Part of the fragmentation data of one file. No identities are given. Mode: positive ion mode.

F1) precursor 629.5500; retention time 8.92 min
- TALL: 629.541	341.303
- MEDIUM: 380.048	165.837	127.025

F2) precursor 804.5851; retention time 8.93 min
- TALL: 184.073
- SHORT: 689.394	611.484	437.393	430.876	283.730	215.906

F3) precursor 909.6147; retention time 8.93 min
- TALL: 632.559
- MEDIUM: 631.555	630.550	342.307	341.302
- SHORT: 589.863	374.030	373.699	254.939	63.992

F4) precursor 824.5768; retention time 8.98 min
- TALL: 639.564	184.073
- MEDIUM: 567.849	472.214	158.802	132.120	71.085

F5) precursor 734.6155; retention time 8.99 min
- TALL: 184.073
- SHORT: 185.077

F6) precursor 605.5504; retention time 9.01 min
- TALL: 605.551
- MEDIUM: 441.252	342.229	297.024	76.015

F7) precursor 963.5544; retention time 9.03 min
- TALL: 605.551
- MEDIUM: 796.395	382.852	143.687	117.643	91.295

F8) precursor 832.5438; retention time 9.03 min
- TALL: 184.073
- MEDIUM: 734.569
- SHORT: 814.632	552.413	161.050	130.982

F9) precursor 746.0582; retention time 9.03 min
- TALL: 184.073
- MEDIUM: 185.076
- SHORT: 573.480	186.077	146.981	86.096

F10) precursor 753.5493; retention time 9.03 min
- TALL: 694.511	570.518
- MEDIUM: 441.841	389.296	388.291	271.054	216.781	173.154	160.080	86.097

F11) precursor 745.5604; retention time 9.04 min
- TALL: 184.073
- MEDIUM: 185.076
- SHORT: 146.981

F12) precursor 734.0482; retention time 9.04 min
- TALL: 184.073

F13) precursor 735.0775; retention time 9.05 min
- TALL: 184.073
- SHORT: 185.076

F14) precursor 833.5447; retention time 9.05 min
- TALL: 184.073
- MEDIUM: 735.567	185.076
- SHORT: 682.538	523.477	466.355	76.112

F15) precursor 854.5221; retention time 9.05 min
- TALL: 756.549
- MEDIUM: 697.473	582.093	536.604	184.074	146.982	74.966

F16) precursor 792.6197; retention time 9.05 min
- TALL: 184.073
- SHORT: 734.567	651.527

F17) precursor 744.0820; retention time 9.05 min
- TALL: 184.073

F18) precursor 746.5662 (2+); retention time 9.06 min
- TALL: 184.073
- MEDIUM: 185.076
- SHORT: 758.551	757.543	735.560	734.560	549.483	313.273	311.256	186.077

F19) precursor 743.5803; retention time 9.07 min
- TALL: 184.073
- SHORT: 743.578	734.563	602.516	538.305	379.882	329.738	232.859	185.077	180.891

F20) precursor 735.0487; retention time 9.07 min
- TALL: 184.073
- SHORT: 185.076

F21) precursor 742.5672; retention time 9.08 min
- TALL: 184.073
- SHORT: 742.568	726.745	661.341	651.306	601.515	584.732	308.950	274.941	203.908

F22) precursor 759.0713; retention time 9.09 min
- TALL: 184.073
- MEDIUM: 146.981
- SHORT: 697.470	614.566	544.073	86.096

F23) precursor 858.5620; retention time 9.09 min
- TALL: 184.073
- MEDIUM: 760.582
- SHORT: 259.166	100.598	78.680

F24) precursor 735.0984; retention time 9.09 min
- TALL: 184.073
- SHORT: 185.076

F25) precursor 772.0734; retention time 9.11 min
- TALL: 184.073
- SHORT: 760.585	724.487	723.484	600.501	599.496	185.076	146.981	86.096

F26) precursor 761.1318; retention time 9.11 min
- TALL: 184.073
- MEDIUM: 185.076

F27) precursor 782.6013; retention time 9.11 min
- TALL: 723.490	599.498	184.073	146.981
- MEDIUM: 577.520	86.096
- SHORT: 610.108	86.952	67.053	61.905

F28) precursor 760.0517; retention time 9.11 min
- TALL: 184.073

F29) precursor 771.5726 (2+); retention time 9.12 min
- TALL: 184.073
- MEDIUM: 782.565	760.583	723.491
- SHORT: 783.568	761.584	599.497	577.520	185.077	146.981

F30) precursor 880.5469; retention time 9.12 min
- TALL: 782.563
- MEDIUM: 729.850	723.492	599.498	595.541	419.126	146.982	86.096
- SHORT: 63.083

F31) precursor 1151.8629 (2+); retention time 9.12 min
- TALL: 782.566	184.073
- MEDIUM: 1543.117	1521.159	1520.144	783.567	760.573	723.499	600.507	599.500

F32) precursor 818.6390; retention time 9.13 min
- TALL: 184.073
- MEDIUM: 760.576
- SHORT: 559.185	496.771	463.738	300.714	202.083	57.039

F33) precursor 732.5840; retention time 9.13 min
- TALL: 184.073
- MEDIUM: 185.076
- SHORT: 732.588

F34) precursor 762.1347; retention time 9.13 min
- TALL: 184.073
- MEDIUM: 185.076
- SHORT: 186.077

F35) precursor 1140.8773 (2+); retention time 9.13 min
- TALL: 184.073
- MEDIUM: 1521.157	1520.151	761.585	760.583
- SHORT: 2275.578	1682.211	1522.161	697.953	185.076

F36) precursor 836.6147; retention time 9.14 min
- TALL: 184.073
- MEDIUM: 91.294
- SHORT: 313.594	91.220	90.073	80.764	76.163	67.584	60.222

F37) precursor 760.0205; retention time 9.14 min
- TALL: 184.073

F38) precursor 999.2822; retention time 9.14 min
- TALL: 550.864	359.026	355.068
- MEDIUM: 457.374	118.862

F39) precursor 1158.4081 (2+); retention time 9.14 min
- TALL: 184.073
- MEDIUM: 1522.162	1521.170	762.589	761.585	760.583
- SHORT: 1895.301	1523.159	1520.157	185.076

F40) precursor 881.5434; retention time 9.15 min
- TALL: 783.567
- MEDIUM: 806.926	756.579	742.191	724.487	710.191	306.149	146.981	68.094

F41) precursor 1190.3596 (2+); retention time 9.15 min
- TALL: 184.073
- MEDIUM: 1941.488	1522.163	1521.142	762.596	761.585	760.587
- SHORT: 450.819	413.348	167.621

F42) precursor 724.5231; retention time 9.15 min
- TALL: 361.274
- MEDIUM: 364.259	262.243	66.077	57.070

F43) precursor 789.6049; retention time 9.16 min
- TALL: 184.073
- MEDIUM: 186.077	185.076
- SHORT: 789.603	441.738	309.046	223.230	170.044	101.956

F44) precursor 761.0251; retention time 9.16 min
- TALL: 184.073
- SHORT: 185.076

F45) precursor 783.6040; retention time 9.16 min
- TALL: 184.073	146.981
- MEDIUM: 724.496	600.501	86.096
- SHORT: 599.501	578.520	539.857	388.987	185.077

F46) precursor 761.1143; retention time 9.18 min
- TALL: 184.073
- MEDIUM: 185.076

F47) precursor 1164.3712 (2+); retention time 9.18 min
- TALL: 782.562	184.073
- MEDIUM: 1195.815	893.162	808.583	760.595	711.512	315.392	246.738	167.175

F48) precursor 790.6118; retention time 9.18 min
- TALL: 605.549
- SHORT: 352.283	341.304	267.267	265.252	184.073	97.101	95.085	83.085	81.070

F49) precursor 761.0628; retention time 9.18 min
- TALL: 184.073
- SHORT: 185.076

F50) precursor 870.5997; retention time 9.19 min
- TALL: 593.549
- SHORT: 601.989	598.408	566.760	476.893	470.003	192.097	84.864	61.032

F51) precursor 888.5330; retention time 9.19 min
- TALL: 605.549
- SHORT: 786.298	684.362	306.750	223.023	219.776	161.920	141.852	72.018

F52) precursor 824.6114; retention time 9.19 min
- TALL: 184.073
- MEDIUM: 761.618	662.165	407.330	294.183	284.876	190.240	150.057	132.041	97.991

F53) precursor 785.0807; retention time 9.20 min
- TALL: 184.073
- MEDIUM: 146.981
- SHORT: 783.565	760.585	626.515	625.515	601.515	599.502	185.077	86.097

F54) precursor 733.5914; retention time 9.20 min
- TALL: 184.073
- MEDIUM: 185.076
- SHORT: 733.593

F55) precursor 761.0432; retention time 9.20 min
- TALL: 184.073
- SHORT: 185.076

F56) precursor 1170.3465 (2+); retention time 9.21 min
- TALL: 184.073
- MEDIUM: 761.588	760.580	606.554	605.551
- SHORT: 1258.048	1078.217	927.492	613.557	185.076

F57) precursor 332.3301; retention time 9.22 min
- TALL: 332.329
- MEDIUM: 149.059
- SHORT: 207.253	203.127	151.144	87.934	84.034	70.060

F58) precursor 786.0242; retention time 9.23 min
- TALL: 184.073

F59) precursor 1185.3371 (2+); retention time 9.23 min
- TALL: 606.552	605.549
- SHORT: 2286.001	1810.282	1518.320	802.090	691.529	651.539	489.728	184.073

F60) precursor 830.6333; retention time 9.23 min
- TALL: 184.073
- MEDIUM: 786.590
- SHORT: 469.466	447.454	304.717	71.043	66.895

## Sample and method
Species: Homo sapiens
MS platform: Thermo Q Exactive Orbitrap
Material: prostate cancer cells
Strain: CWR22res
Genotype: THEM6 overexpression
Extract: butanol-methanol 1:1
Sample: chromatography: Reversed phase; Acquity CSH C18 (100 x 2.1mm, 1.7um); condition: CWR22res_T6_OE
Title: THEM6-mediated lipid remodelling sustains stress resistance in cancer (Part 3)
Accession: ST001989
